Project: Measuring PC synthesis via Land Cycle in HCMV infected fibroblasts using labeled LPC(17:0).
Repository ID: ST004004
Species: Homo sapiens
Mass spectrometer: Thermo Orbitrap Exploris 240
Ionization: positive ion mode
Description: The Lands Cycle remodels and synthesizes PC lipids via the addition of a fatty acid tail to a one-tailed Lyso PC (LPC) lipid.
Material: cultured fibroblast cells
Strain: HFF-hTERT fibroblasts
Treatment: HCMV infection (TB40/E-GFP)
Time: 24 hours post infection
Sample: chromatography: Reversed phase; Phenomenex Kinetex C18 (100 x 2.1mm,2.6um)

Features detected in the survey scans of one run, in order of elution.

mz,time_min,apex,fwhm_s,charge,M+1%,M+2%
270.279,5.29,1.3e5,11,1,16,-
706.465,5.30,9.2e4,8,1,50,-
703.507,5.30,8.1e4,4,-,-,-
703.538,5.30,7.1e4,10,1,37,-
408.368,5.30,4.7e4,8,-,-,-
413.324,5.32,4.2e5,6,1,24,-
391.342,5.32,1.8e5,7,1,28,-
510.436,5.32,6.8e4,5,-,-,-
678.470,5.33,3.0e5,11,1,40,12
696.480,5.33,1.8e5,7,1,42,-
286.301,5.33,1.4e5,11,-,-,-
869.457,5.35,1.5e5,3,2,67,-
659.481,5.35,1.3e5,6,2,78,-
258.270,5.35,1.1e5,12,-,-,-
439.320,5.35,6.8e4,7,-,-,-
681.494,5.35,6.4e4,6,2,78,-
674.483,5.36,2.0e5,4,-,-,-
539.551,5.36,8.7e4,35,-,-,-
378.309,5.36,5.4e4,5,-,-,-
398.363,5.37,2.5e5,47,-,-,-
628.194,5.37,2.1e5,4,1,31,23
774.535,5.37,1.3e5,4,1,57,21
637.468,5.37,1.2e5,5,2,70,-
622.515,5.37,8.4e4,22,-,-,-
466.329,5.37,6.6e4,6,-,-,-
487.447,5.39,2.5e5,6,-,-,-
367.282,5.39,7.1e4,6,-,-,-
356.327,5.39,7.1e4,5,-,-,-
874.588,5.39,7.1e4,5,1,53,33
473.431,5.39,5.7e4,4,-,-,-
408.308,5.39,5.5e4,5,-,-,-
543.418,5.40,1.9e5,10,1,38,-
615.455,5.40,1.4e5,6,2,76,-
606.468,5.40,8.8e4,5,2,86,-
690.470,5.40,7.1e4,11,-,-,-
283.263,5.40,7.0e4,27,-,-,-
722.496,5.41,1.5e5,7,1,51,-
593.442,5.41,1.3e5,4,2,66,-
419.237,5.41,1.3e5,6,1,38,-
327.289,5.41,6.6e4,7,-,-,-
538.387,5.41,6.4e4,9,-,-,-
459.266,5.41,5.1e4,4,-,-,-
439.339,5.43,1.0e5,6,1,30,15
417.357,5.43,4.9e4,5,-,-,-
328.321,5.44,2.0e5,6,1,29,-
571.429,5.44,1.2e5,4,2,67,-
635.330,5.44,1.1e5,7,1,43,-
635.489,5.44,9.2e4,6,2,81,-
455.334,5.46,1.7e5,5,1,31,-
788.551,5.47,1.9e5,6,1,42,-
549.416,5.47,1.0e5,4,2,52,-
988.655,5.47,9.0e4,4,1,56,-
415.342,5.47,8.3e4,6,-,-,-
742.567,5.47,5.8e4,3,-,-,-
888.603,5.48,1.5e5,4,1,67,-
296.295,5.48,1.2e5,6,-,-,-
417.336,5.48,5.4e4,7,-,-,-
487.447,5.50,3.0e5,3,1,25,-
537.192,5.50,1.4e5,5,-,-,-
527.403,5.50,8.9e4,5,2,35,-
380.352,5.50,7.1e4,26,-,-,-
397.292,5.51,1.8e5,7,1,21,-
317.305,5.51,1.3e5,6,-,-,-
664.510,5.51,1.1e5,6,2,90,-
476.431,5.51,7.6e4,5,-,-,-
258.270,5.51,6.8e4,38,-,-,-
530.420,5.52,1.1e5,9,1,33,-
309.279,5.52,4.9e4,7,-,-,-
409.162,5.52,4.9e4,15,-,-,-
315.232,5.52,4.7e4,5,-,-,-
902.618,5.54,2.7e5,3,1,48,-
209.117,5.54,2.6e5,20,-,-,-
483.347,5.54,1.2e5,32,-,-,-
710.496,5.54,5.9e4,7,-,-,-
610.406,5.54,5.2e4,4,-,-,-
560.379,5.54,4.9e4,4,2,93,-
1002.671,5.55,1.9e5,4,1,69,-
567.582,5.55,1.3e5,7,1,43,-
693.530,5.55,1.1e5,6,2,98,-
812.587,5.55,5.3e4,6,-,-,-
306.277,5.57,5.5e5,8,1,20,-
662.500,5.57,9.4e4,11,1,54,-
499.156,5.57,8.7e4,7,-,-,-
313.205,5.57,7.6e4,7,-,-,-
517.447,5.57,5.8e4,12,-,-,-
505.390,5.57,5.1e4,6,-,-,-
460.306,5.57,4.6e4,7,-,-,-
355.252,5.58,1.4e5,6,-,-,-
641.404,5.58,9.6e4,5,-,-,-
295.194,5.59,1.9e5,4,-,-,-
363.182,5.59,1.3e5,4,-,-,-
431.169,5.59,1.1e5,7,-,-,-
301.211,5.59,8.8e4,4,-,-,-
667.439,5.59,7.7e4,3,-,-,-
625.236,5.59,6.9e4,7,-,-,-
706.501,5.59,6.7e4,7,-,-,-
295.190,5.59,5.9e4,12,-,-,-
311.179,5.59,5.3e4,7,-,-,-
904.691,5.59,5.1e4,5,-,-,-
343.321,5.61,3.9e5,4,-,-,-
1016.687,5.61,2.3e5,3,-,-,-
617.914,5.61,1.4e5,3,-,-,-
617.413,5.61,1.1e5,4,-,-,-
384.316,5.61,1.0e5,5,-,-,-
445.349,5.61,1.0e5,5,-,-,-
567.387,5.61,1.0e5,5,-,-,-
516.293,5.61,7.4e4,4,-,-,-
502.446,5.61,7.4e4,7,-,-,-
692.485,5.61,7.0e4,7,1,65,-
494.311,5.61,6.3e4,4,-,-,-
462.266,5.61,4.8e4,22,-,-,-
835.237,5.61,4.8e4,37,-,-,-
267.268,5.62,5.6e5,5,1,16,-
451.301,5.62,5.3e5,5,1,28,-
401.342,5.62,5.0e5,5,1,21,77
376.342,5.62,4.3e5,5,1,27,-
385.312,5.62,4.2e5,5,1,19,-
460.436,5.62,3.2e5,5,1,31,-
486.432,5.62,3.0e5,6,1,41,-
537.191,5.62,2.6e5,4,1,28,-
765.601,5.62,2.3e5,4,-,-,-
747.591,5.62,2.2e5,3,-,-,-
444.385,5.62,2.0e5,4,1,32,-
416.354,5.62,1.8e5,4,1,27,34
446.345,5.62,1.8e5,5,1,24,-
798.716,5.62,1.7e5,3,1,66,-
714.622,5.62,1.5e5,3,1,60,-
812.714,5.62,1.3e5,3,-,-,-
722.551,5.62,1.2e5,3,2,70,-
741.639,5.62,1.0e5,3,-,-,-
485.436,5.62,9.3e4,4,-,-,-
213.185,5.62,8.9e4,5,-,-,-
511.255,5.62,8.5e4,4,-,-,-
424.308,5.62,8.2e4,5,-,-,-
468.315,5.62,8.1e4,3,-,-,-
708.480,5.62,7.0e4,7,-,-,-
517.290,5.62,6.8e4,5,-,-,-
386.344,5.62,6.1e4,5,-,-,-
399.327,5.62,6.0e4,4,-,-,-
653.502,5.62,6.0e4,4,-,-,-
415.358,5.62,5.9e4,4,-,-,-
562.410,5.62,5.7e4,11,-,-,-
455.315,5.62,5.6e4,7,-,-,-
503.107,5.62,5.4e4,17,-,-,-
465.250,5.62,5.1e4,4,-,-,-
602.447,5.62,4.9e4,17,-,-,-
467.262,5.62,4.8e4,25,-,-,-
771.574,5.63,4.0e5,5,1,63,-
397.271,5.63,3.5e5,6,1,21,-
425.305,5.63,3.3e5,5,1,32,-
450.304,5.63,2.9e5,4,-,-,-
406.298,5.63,2.8e5,5,-,-,-
449.341,5.63,2.5e5,5,-,-,-
443.268,5.63,2.2e5,4,-,-,-
767.634,5.63,2.2e5,5,1,35,-
674.447,5.63,1.8e5,4,2,111,-
428.279,5.63,1.7e5,6,-,-,-
469.311,5.63,1.6e5,5,-,-,-
449.285,5.63,1.4e5,4,-,-,-
423.268,5.63,1.3e5,5,-,-,-
724.473,5.63,1.3e5,5,2,60,-
421.310,5.63,1.3e5,5,1,45,84
249.258,5.63,9.3e4,6,-,-,-
664.585,5.63,8.8e4,4,-,-,-
528.479,5.63,8.8e4,5,-,-,-
439.256,5.63,8.2e4,4,-,-,-
500.448,5.63,7.9e4,4,-,-,-
769.573,5.63,7.3e4,3,-,-,-
437.324,5.63,7.2e4,14,-,-,-
568.191,5.63,6.5e4,6,-,-,-
484.384,5.63,6.4e4,5,-,-,-
860.665,5.63,5.8e4,7,-,-,-
310.310,5.65,2.4e5,7,1,20,-
624.421,5.65,1.8e5,4,2,83,-
367.336,5.65,1.2e5,7,-,-,-
473.283,5.65,1.0e5,5,-,-,-
751.572,5.65,1.0e5,5,-,-,-
693.613,5.65,9.7e4,7,-,-,-
688.499,5.65,9.2e4,6,-,-,-
382.171,5.65,6.5e4,19,-,-,-
363.253,5.65,5.4e4,24,-,-,-
472.217,5.65,4.7e4,14,-,-,-
368.425,5.66,1.7e5,8,-,-,-
677.582,5.66,1.4e5,6,-,-,-
574.394,5.66,1.4e5,3,-,-,-
816.639,5.66,8.4e4,7,-,-,-
702.213,5.67,4.0e5,4,1,55,34
781.506,5.67,1.0e5,4,2,100,-
718.501,5.67,7.5e4,8,-,-,-
448.269,5.67,5.9e4,13,-,-,-
311.294,5.67,4.9e4,14,-,-,-
410.348,5.67,4.7e4,30,-,-,-
681.455,5.69,2.1e5,4,2,64,-
731.481,5.69,1.6e5,4,2,122,-
772.613,5.69,8.3e4,4,-,-,-
780.593,5.69,7.0e4,4,2,58,-
299.062,5.69,6.9e4,48,-,-,-
440.302,5.69,5.2e4,28,-,-,-
825.676,5.70,2.9e5,6,1,57,-
631.429,5.70,1.9e5,3,-,-,-
